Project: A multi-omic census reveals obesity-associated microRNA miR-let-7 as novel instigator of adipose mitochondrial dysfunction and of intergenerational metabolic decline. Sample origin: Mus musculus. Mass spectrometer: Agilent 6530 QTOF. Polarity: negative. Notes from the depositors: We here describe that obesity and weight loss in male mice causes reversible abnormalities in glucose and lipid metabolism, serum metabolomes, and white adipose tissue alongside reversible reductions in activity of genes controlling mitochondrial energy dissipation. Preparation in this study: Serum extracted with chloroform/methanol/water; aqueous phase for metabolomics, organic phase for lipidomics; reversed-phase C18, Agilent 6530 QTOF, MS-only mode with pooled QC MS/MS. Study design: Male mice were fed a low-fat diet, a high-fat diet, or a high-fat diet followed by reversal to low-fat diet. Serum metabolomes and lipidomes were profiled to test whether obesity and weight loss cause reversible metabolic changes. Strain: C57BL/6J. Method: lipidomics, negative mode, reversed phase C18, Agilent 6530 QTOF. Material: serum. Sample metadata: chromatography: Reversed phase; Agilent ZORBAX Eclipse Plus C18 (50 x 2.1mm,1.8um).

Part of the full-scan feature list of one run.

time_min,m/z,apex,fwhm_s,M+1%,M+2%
5.50,747.524,1.7e3,8,43,-
5.50,217.122,1.9e3,6,-,-
5.52,746.528,3.3e3,8,-,-
5.54,765.822,1.7e3,7,-,-
5.54,1660.169,1.7e3,9,98,60
5.54,796.543,1.9e3,7,-,-
5.54,1524.099,1.3e3,5,101,74
5.54,212.099,1.3e3,13,-,-
5.54,176.056,1.1e3,22,-,-
5.55,802.591,2.6e3,8,50,-
5.55,195.086,1.2e3,5,-,-
5.56,795.557,1.8e3,13,-,-
5.56,353.211,1.1e3,11,-,-
5.57,155.004,2.6e3,12,-,-
5.57,171.133,1.7e3,24,-,-
5.57,903.603,1.5e3,12,-,-
5.57,236.972,1.4e3,10,-,-
5.58,197.049,1.9e3,30,-,-
5.58,876.558,1.4e3,7,-,-
5.58,916.594,1.3e3,15,70,-
5.58,435.343,1.1e3,15,-,-
5.59,579.400,1.2e3,25,-,-
5.59,300.010,1.6e3,36,-,-
5.59,796.553,1.4e3,3,-,-
5.61,1058.583,1.8e3,13,64,35
5.61,253.031,1.3e3,5,-,-
5.62,1064.601,2.5e3,8,-,-
5.62,155.001,2.4e3,54,-,-
5.62,453.394,2.3e3,12,-,-
5.62,217.122,1.9e3,2,-,-
5.62,292.031,1.4e3,4,-,-
5.62,155.028,1.3e3,3,-,-
5.62,575.433,1.3e3,7,50,-
5.62,908.598,1.3e3,9,69,-
5.63,644.528,1.8e3,5,-,-
5.63,288.016,1.5e3,3,-,-
5.64,113.072,1.7e3,31,-,-
5.64,1140.587,1.3e3,8,65,-
5.64,728.521,1.3e3,3,-,-
5.64,101.020,1.2e3,4,-,-
5.64,340.124,1.6e3,15,-,-
5.64,195.080,1.4e3,9,-,-
5.64,373.012,1.4e3,8,-,-
5.64,254.220,1.2e3,14,-,-
5.64,456.995,1.2e3,12,-,-
5.65,291.008,2.4e3,10,-,-
5.65,269.246,1.9e3,30,-,-
5.65,209.005,1.5e3,12,-,-
5.65,1065.604,1.3e3,8,58,-
5.65,276.992,1.2e3,10,-,-
5.65,645.523,1.1e3,5,-,-
5.66,283.033,2.0e3,13,-,-
5.66,309.176,1.9e3,6,-,-
5.66,203.029,1.6e3,38,-,-
5.66,341.112,1.6e3,10,-,-
5.66,563.467,1.4e3,8,41,-
5.66,422.132,1.3e3,10,-,-
5.67,856.605,3.0e3,15,-,-
5.67,197.049,1.9e3,13,-,-
5.67,422.130,1.4e3,5,-,-
5.67,319.230,1.2e3,34,-,-
5.67,297.083,1.2e3,14,-,-
5.68,101.002,2.0e3,12,-,-
5.68,217.122,1.9e3,7,-,-
5.69,1482.901,2.5e3,6,75,42
5.69,225.006,2.1e3,8,-,-
5.69,269.090,2.1e3,21,-,-
5.69,285.181,2.0e3,29,-,-
5.69,335.033,1.2e3,5,-,-
5.69,780.520,2.8e3,6,55,-
5.69,874.599,1.3e3,5,-,-
5.70,469.028,2.7e3,8,-,-
5.70,880.591,1.2e3,6,59,-
5.70,986.513,1.1e3,3,-,-
5.71,284.268,1.3e3,39,-,-
5.71,545.015,1.3e3,8,-,-
5.71,845.921,1.2e3,3,-,-
5.71,159.976,1.1e3,34,-,-
5.72,798.527,2.5e3,7,44,-
5.72,179.056,1.7e3,10,-,-
5.72,886.537,1.7e3,6,61,-
5.72,858.544,1.5e3,4,-,-
5.72,753.535,1.2e3,7,-,-
5.72,353.211,1.2e3,5,-,-
5.73,876.610,3.2e3,8,53,-
5.73,886.525,2.0e3,4,51,-
5.73,992.524,1.8e3,4,67,-
5.73,660.524,1.2e3,6,-,-
5.73,968.527,1.1e3,4,-,-
5.74,834.527,1.5e3,5,-,-
5.74,151.000,1.3e3,17,-,-
5.74,221.010,1.2e3,12,-,-
5.74,538.998,1.2e3,10,-,-
5.74,778.592,2.4e3,6,56,-
5.74,1090.618,2.4e3,7,69,34
5.74,572.478,1.7e3,5,-,-
5.74,857.607,1.6e3,14,-,-
5.74,288.022,1.5e3,4,-,-
5.74,934.611,1.3e3,5,58,49
5.74,1166.603,1.3e3,8,68,-
5.75,197.052,1.6e3,4,-,-
5.75,902.577,1.4e3,4,-,-
5.75,789.612,1.1e3,5,-,-
5.76,1003.600,2.1e3,10,42,-
5.76,1084.599,1.9e3,9,65,-
5.76,582.509,1.6e3,7,50,-
5.76,788.621,1.6e3,6,65,-
5.76,650.497,1.6e3,7,51,-
5.77,219.006,1.3e3,9,-,-
5.79,942.591,1.1e3,8,-,-
5.79,821.576,1.9e3,10,-,-
5.79,311.168,1.2e3,25,-,-
5.80,848.611,3.3e3,5,-,-
5.80,806.533,2.6e3,11,-,-
5.80,639.566,2.3e3,7,49,-
5.81,904.626,2.8e3,8,65,40
5.81,156.028,1.3e3,8,-,-
5.81,212.096,1.2e3,5,-,-
5.82,929.620,2.0e3,16,-,-
5.82,584.512,1.4e3,8,50,-
5.83,653.468,2.5e3,7,-,-
5.83,807.539,1.5e3,10,-,-
5.84,833.607,2.5e3,12,-,-
5.84,186.040,1.7e3,21,-,-
5.84,265.146,1.5e3,6,-,-
5.85,726.538,2.8e3,10,33,-
5.85,138.024,1.1e3,6,-,-
5.87,752.594,1.7e3,11,58,36
5.87,511.350,1.7e3,85,-,-
5.87,834.605,1.1e3,11,-,-
5.87,284.265,1.1e3,4,-,-
5.88,202.031,1.1e3,8,-,-
5.88,975.613,3.0e3,11,-,-
5.88,812.625,1.5e3,11,62,-
5.88,236.972,1.4e3,13,-,-
5.89,831.543,2.9e3,6,-,-
5.89,1678.197,2.7e3,8,118,66
5.89,219.004,1.3e3,10,-,-
5.90,466.310,1.5e3,65,-,-
5.90,856.582,1.3e3,8,-,-
5.91,352.214,1.9e3,35,-,-
5.91,900.613,1.2e3,5,-,-
5.92,212.099,1.8e3,24,-,-
5.92,1027.599,1.7e3,10,-,-
5.92,802.603,1.2e3,9,-,-
5.92,814.635,1.2e3,5,-,-
5.93,1033.617,2.9e3,9,-,-
5.93,113.071,1.5e3,4,-,-
5.93,775.549,2.6e3,10,33,-
5.93,1108.600,1.6e3,8,60,-
5.93,886.614,1.1e3,8,59,-
5.94,817.640,3.2e3,8,-,-
5.94,1026.596,2.4e3,11,-,-
5.94,752.574,1.3e3,5,-,-
5.94,761.534,1.3e3,13,-,-
5.94,873.616,1.3e3,7,-,-
5.95,751.545,3.2e3,8,-,-
5.95,171.130,1.5e3,4,-,-
5.96,489.393,3.3e3,8,40,-
5.96,778.618,2.8e3,8,-,-
5.96,1114.616,1.7e3,9,-,-
5.97,838.639,2.5e3,8,54,-
5.97,217.122,1.9e3,7,-,-
5.97,276.992,1.3e3,5,-,-
5.97,800.625,1.3e3,7,-,-
5.97,737.532,1.1e3,12,-,-
5.98,294.179,1.5e3,44,-,-
5.98,195.086,1.3e3,17,-,-
5.98,814.658,1.4e3,5,-,-
5.98,353.209,1.3e3,28,-,-
5.98,186.039,1.2e3,16,-,-
5.99,779.621,1.8e3,7,-,-
5.99,365.265,1.4e3,17,-,-
5.99,340.130,1.3e3,3,-,-
5.99,792.857,1.2e3,11,-,-
5.99,520.908,1.1e3,8,-,-
6.00,976.623,3.3e3,7,50,26
6.00,772.622,3.1e3,6,56,-
6.00,906.557,1.6e3,6,67,-
6.00,740.601,1.3e3,7,-,-
6.00,284.267,1.3e3,17,-,-
6.00,1058.624,1.1e3,8,55,-
6.01,902.604,2.8e3,5,66,-
6.01,248.961,2.3e3,17,-,-
6.01,283.032,2.2e3,23,-,-
6.01,300.009,1.7e3,34,-,-
6.01,309.179,1.5e3,11,-,-
6.01,1007.661,1.1e3,15,-,-
6.01,622.539,1.1e3,8,-,-
6.02,253.031,1.9e3,9,-,-
6.02,467.408,1.3e3,27,-,-
6.02,983.014,1.2e3,13,-,-
6.03,369.301,2.8e3,8,36,-
6.03,925.657,2.6e3,15,-,-
6.03,1008.625,1.7e3,10,-,-
6.03,762.541,1.6e3,13,-,-
6.03,577.451,1.3e3,7,-,-
6.03,381.298,1.2e3,14,-,-
6.03,775.562,1.2e3,11,-,-
6.03,311.167,1.1e3,17,-,-
6.03,401.142,1.1e3,15,-,-
6.04,637.469,1.8e3,7,61,-
6.04,878.562,1.7e3,3,-,-
6.04,577.444,1.2e3,5,-,-
6.05,770.607,3.1e3,5,50,-
6.05,760.529,2.8e3,14,-,-
6.05,1006.539,1.2e3,5,63,-
6.06,1012.552,2.7e3,6,64,-
6.06,767.842,1.4e3,6,-,-
6.07,796.585,1.8e3,8,-,-
6.07,254.221,1.1e3,16,-,-
6.07,1189.756,2.1e3,6,89,48
6.07,642.565,2.0e3,7,-,-
6.07,225.011,1.9e3,8,-,-
6.07,924.575,1.3e3,10,-,-
6.07,297.084,1.2e3,22,-,-
6.07,856.617,1.2e3,6,-,-
6.08,931.553,2.3e3,7,-,-
6.08,826.637,1.9e3,7,54,-
6.08,874.590,1.4e3,7,-,-
6.08,582.541,1.4e3,8,48,-
6.08,1198.635,1.2e3,8,52,-
6.08,871.944,1.1e3,6,-,-
6.09,341.112,1.8e3,22,-,-
6.09,269.247,1.6e3,6,-,-
6.09,797.597,1.2e3,6,-,-
6.10,475.404,3.2e3,12,-,-
6.10,1116.631,2.0e3,8,60,-
6.10,1028.609,1.9e3,7,63,-
6.10,736.528,1.7e3,15,-,-
6.10,288.013,1.7e3,6,-,-
6.10,223.140,1.6e3,3,-,-
6.10,782.531,1.5e3,5,57,-
6.10,159.977,1.2e3,15,-,-
6.11,562.455,1.9e3,6,-,-
6.11,798.640,1.7e3,6,54,-
6.11,597.350,1.2e3,16,45,-
6.11,253.142,1.2e3,32,-,-
6.11,1192.616,1.1e3,8,85,-
6.12,155.004,2.0e3,3,-,-
6.12,101.002,1.9e3,17,-,-
6.12,101.019,1.3e3,5,-,-
6.12,1110.614,1.3e3,8,85,-
6.12,499.174,1.2e3,15,-,-
6.12,393.372,1.6e3,10,-,-
6.12,610.539,1.4e3,9,44,-
6.12,321.003,1.1e3,5,-,-
6.13,940.627,1.9e3,9,63,-
6.13,225.007,1.9e3,24,-,-
6.13,840.639,1.3e3,4,64,-
6.13,401.134,1.2e3,4,-,-
6.14,179.057,1.8e3,49,-,-
6.14,195.085,1.7e3,4,-,-
6.14,456.996,1.2e3,16,-,-
6.14,900.608,1.1e3,7,-,-
6.15,596.535,1.1e3,10,-,-
6.16,565.446,3.2e3,6,42,-
6.16,365.265,1.1e3,17,-,-
6.17,702.541,3.3e3,10,44,-
6.17,352.213,2.0e3,20,-,-
6.17,475.212,1.8e3,31,-,-
6.17,832.587,1.4e3,4,-,-
6.17,221.008,1.3e3,3,-,-
6.17,283.038,1.8e3,3,-,-
6.18,793.560,2.5e3,8,-,-
6.18,876.621,2.1e3,9,73,-
6.18,269.090,2.1e3,19,-,-
6.18,563.463,1.6e3,8,38,-
6.18,595.540,1.4e3,10,-,-
6.18,319.229,1.3e3,12,-,-
6.19,240.096,1.2e3,16,-,-
6.20,171.135,1.5e3,15,-,-
6.20,824.571,1.3e3,5,-,-
6.20,823.593,1.2e3,5,-,-
6.21,1004.611,2.3e3,9,65,-
6.21,900.599,1.8e3,7,57,-
6.21,1086.616,1.8e3,12,-,-
6.21,203.029,1.5e3,51,-,-
6.22,906.627,2.4e3,11,59,-
6.22,283.032,2.1e3,9,-,-
6.22,832.604,1.8e3,4,-,-
6.22,1093.636,1.7e3,11,-,-
6.22,796.611,1.3e3,3,-,-
6.22,772.584,2.7e3,10,61,-
6.22,822.581,2.4e3,10,52,-
6.22,284.267,1.4e3,38,-,-
6.22,904.584,1.3e3,9,51,-
6.22,850.591,1.2e3,6,-,-
6.22,221.005,1.2e3,9,-,-
6.23,969.610,3.1e3,6,79,30
6.23,1168.616,1.5e3,10,-,-
6.23,828.649,1.5e3,8,59,-
6.24,1092.631,2.9e3,12,-,-
6.24,883.626,2.5e3,13,-,-
6.24,830.628,1.8e3,11,-,-
6.24,449.151,1.1e3,34,-,-
6.24,1250.621,1.1e3,11,64,-
6.25,1174.634,1.4e3,12,-,-
6.25,171.131,1.3e3,8,-,-
6.26,952.653,3.3e3,8,-,-
6.26,769.562,2.9e3,8,38,-
6.26,253.032,2.0e3,41,-,-
6.26,172.033,1.2e3,7,-,-
6.26,1087.620,1.2e3,12,51,-
6.26,155.028,1.1e3,18,-,-
6.26,319.232,1.1e3,6,-,-
6.26,795.624,1.1e3,8,-,-
6.27,269.244,1.9e3,11,-,-
6.27,101.003,1.8e3,4,-,-
6.27,1033.678,1.7e3,9,-,-
6.27,155.004,2.0e3,4,-,-
6.27,1034.652,1.8e3,8,-,-
6.27,667.512,1.2e3,15,-,-
6.28,878.628,2.5e3,9,-,-
6.28,172.030,1.3e3,5,-,-
6.28,219.005,1.3e3,13,-,-
6.29,217.121,1.9e3,3,-,-
6.29,791.594,1.6e3,8,-,-
6.29,836.623,1.1e3,7,-,-
6.30,203.031,1.5e3,5,-,-
6.30,359.000,1.3e3,21,-,-
6.31,223.181,1.2e3,9,-,-
6.32,790.593,3.4e3,6,-,-
6.32,340.126,2.0e3,67,-,-
6.32,793.592,1.2e3,5,-,-
6.32,1035.649,1.2e3,7,-,-
6.33,786.644,1.6e3,7,62,-
6.33,800.623,1.6e3,7,-,-
6.35,224.028,2.6e3,4,-,-
6.35,341.111,2.4e3,25,-,-
6.35,209.005,1.9e3,20,-,-
6.35,352.217,1.7e3,4,-,-
6.35,247.170,1.6e3,6,-,-
6.35,824.631,1.4e3,8,-,-
6.35,463.375,1.4e3,20,-,-
6.36,481.425,2.4e3,13,37,-
6.36,155.006,2.0e3,4,-,-
6.36,195.085,1.4e3,15,-,-
6.36,382.376,2.3e3,18,-,-
6.36,939.669,1.9e3,16,-,-
6.37,1085.721,2.5e3,7,85,43
6.37,822.633,1.2e3,5,62,-
6.38,808.548,2.1e3,8,-,-
6.38,421.159,1.8e3,12,-,-
6.38,1014.544,1.3e3,8,-,-
6.39,792.567,2.4e3,5,57,-
6.39,845.625,2.3e3,5,-,-
6.39,862.628,2.1e3,7,55,-
6.39,1102.558,1.5e3,6,60,-
6.39,1115.677,1.2e3,13,-,-
6.39,1556.185,1.1e3,3,-,-
6.40,1020.554,3.0e3,6,55,-
6.40,886.549,1.6e3,9,-,-
6.40,321.001,1.5e3,21,-,-
6.40,240.099,1.1e3,7,-,-
6.41,277.184,2.8e3,133,-,-
6.41,820.611,1.2e3,6,-,-
6.41,826.636,2.4e3,5,48,-
6.41,900.669,2.3e3,7,56,37
6.41,915.570,1.8e3,5,-,-
6.41,219.007,1.1e3,8,-,-
6.42,884.635,1.5e3,23,53,-
6.43,996.554,2.5e3,5,52,-
6.43,101.005,1.7e3,16,-,-
6.43,812.655,1.4e3,7,-,-
6.43,171.134,1.1e3,2,-,-
6.43,1532.187,1.1e3,4,98,76
6.44,305.215,3.1e3,31,23,-
6.44,810.562,2.8e3,9,50,-
6.44,269.246,1.5e3,11,-,-
6.44,930.639,1.3e3,6,60,-
6.44,1078.560,1.2e3,8,68,-
6.45,545.454,2.9e3,7,38,-
6.45,291.198,2.8e3,26,-,-
6.45,652.584,1.1e3,15,-,-
6.45,381.294,1.1e3,2,-,-
6.46,531.443,1.5e3,6,47,-
6.46,223.178,1.1e3,4,-,-
6.46,1104.575,1.8e3,8,-,-
6.46,1016.557,1.3e3,8,-,-
6.46,627.564,1.2e3,6,-,-
6.46,431.180,1.1e3,16,-,-
6.47,1022.571,2.9e3,8,57,30
6.47,423.144,1.6e3,13,-,-
6.47,852.633,1.6e3,6,68,-
6.47,600.514,1.4e3,4,-,-
6.47,861.606,1.2e3,6,-,-
6.48,600.508,1.3e3,7,-,-
6.48,319.232,1.3e3,11,-,-
6.48,1118.665,1.3e3,11,-,-
6.49,288.016,1.7e3,6,-,-
6.49,668.597,1.5e3,7,-,-
6.49,864.586,1.1e3,6,68,-
6.50,800.562,2.7e3,6,47,-
6.50,916.567,2.2e3,8,58,-
6.50,155.005,1.5e3,3,-,-
6.50,1080.568,1.2e3,7,54,-
6.50,365.032,1.1e3,41,-,-
6.51,998.568,2.3e3,9,-,-
6.51,269.094,1.8e3,4,-,-
